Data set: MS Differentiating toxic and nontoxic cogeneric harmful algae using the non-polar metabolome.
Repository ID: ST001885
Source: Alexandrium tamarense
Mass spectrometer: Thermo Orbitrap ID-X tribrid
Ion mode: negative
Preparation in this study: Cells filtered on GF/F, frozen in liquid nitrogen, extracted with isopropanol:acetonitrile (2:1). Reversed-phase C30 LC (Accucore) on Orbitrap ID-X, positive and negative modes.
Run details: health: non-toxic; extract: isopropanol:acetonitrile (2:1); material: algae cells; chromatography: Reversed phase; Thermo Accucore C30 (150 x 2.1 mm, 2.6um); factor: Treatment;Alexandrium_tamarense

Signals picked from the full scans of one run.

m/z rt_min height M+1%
1443.644 2.17 9.1e4 -
1283.546 2.18 3.6e5 78
918.990 2.18 2.4e5 -
765.410 2.18 1.5e5 49
746.449 2.18 1.3e5 -
1298.528 2.18 9.0e4 -
715.039 2.18 7.7e4 -
209.004 2.18 7.5e4 -
877.462 2.19 3.7e5 49
961.517 2.19 2.9e5 65
795.274 2.19 2.7e5 44
755.424 2.19 2.5e5 -
866.510 2.19 1.6e5 -
173.436 2.19 1.5e5 -
345.104 2.19 1.4e5 -
801.410 2.19 9.2e4 -
786.516 2.19 8.9e4 -
527.300 2.19 8.6e4 -
970.508 2.19 8.5e4 -
978.653 2.19 7.6e4 -
701.427 2.20 4.4e5 40
656.190 2.20 3.0e5 28
655.421 2.20 1.8e5 -
1276.363 2.20 1.5e5 -
721.177 2.20 1.4e5 60
1261.382 2.20 1.3e5 118
439.274 2.20 1.2e5 -
749.415 2.20 1.1e5 -
1275.360 2.20 1.0e5 -
655.370 2.20 9.6e4 -
862.532 2.20 9.5e4 -
674.412 2.20 8.9e4 -
417.000 2.20 7.9e4 -
616.362 2.20 7.6e4 -
651.305 2.20 7.5e4 -
748.872 2.20 7.2e4 82
893.494 2.21 2.4e5 58
441.301 2.21 1.3e5 -
1294.619 2.21 1.3e5 -
656.425 2.21 1.3e5 -
981.499 2.21 1.1e5 -
1075.511 2.21 1.1e5 -
815.405 2.21 1.0e5 -
1726.068 2.21 7.5e4 -
562.323 2.21 7.4e4 -
881.494 2.22 2.2e5 64
967.544 2.22 1.5e5 -
459.312 2.22 1.3e5 -
676.398 2.22 1.1e5 -
413.339 2.22 1.0e5 -
997.494 2.22 9.4e4 -
276.992 2.22 8.7e4 -
435.007 2.22 8.6e4 -
725.461 2.22 8.5e4 -
418.996 2.22 7.8e4 -
892.518 2.22 7.7e4 -
789.444 2.22 7.7e4 -
828.548 2.22 7.5e4 -
495.029 2.22 7.3e4 -
299.099 2.23 2.2e5 -
383.259 2.23 1.7e5 -
853.478 2.23 1.4e5 68
930.489 2.23 1.2e5 -
754.415 2.23 1.1e5 -
429.265 2.23 1.1e5 -
964.580 2.23 1.0e5 -
818.948 2.23 9.5e4 -
563.343 2.23 9.5e4 -
1757.117 2.23 9.1e4 -
945.522 2.23 7.5e4 -
493.358 2.24 4.5e5 26
747.289 2.24 3.4e5 38
727.226 2.24 3.0e5 52
907.510 2.24 2.0e5 -
957.431 2.24 1.7e5 61
865.479 2.24 1.6e5 -
718.438 2.24 1.5e5 -
937.521 2.24 1.2e5 -
365.236 2.24 1.1e5 -
806.483 2.24 1.1e5 -
467.014 2.24 9.9e4 -
419.032 2.24 9.3e4 -
1044.935 2.24 7.9e4 -
547.022 2.24 7.8e4 -
906.559 2.24 7.7e4 -
737.415 2.25 4.2e5 42
829.465 2.25 3.1e5 40
377.142 2.25 2.7e5 24
713.210 2.25 2.1e5 52
833.425 2.25 2.0e5 -
926.601 2.25 1.7e5 55
1053.108 2.25 1.6e5 -
939.130 2.25 1.4e5 -
724.464 2.25 1.4e5 -
727.350 2.25 1.3e5 -
552.332 2.25 1.2e5 -
912.548 2.25 1.2e5 70
308.998 2.25 1.1e5 -
815.415 2.25 1.0e5 -
354.220 2.25 8.0e4 -
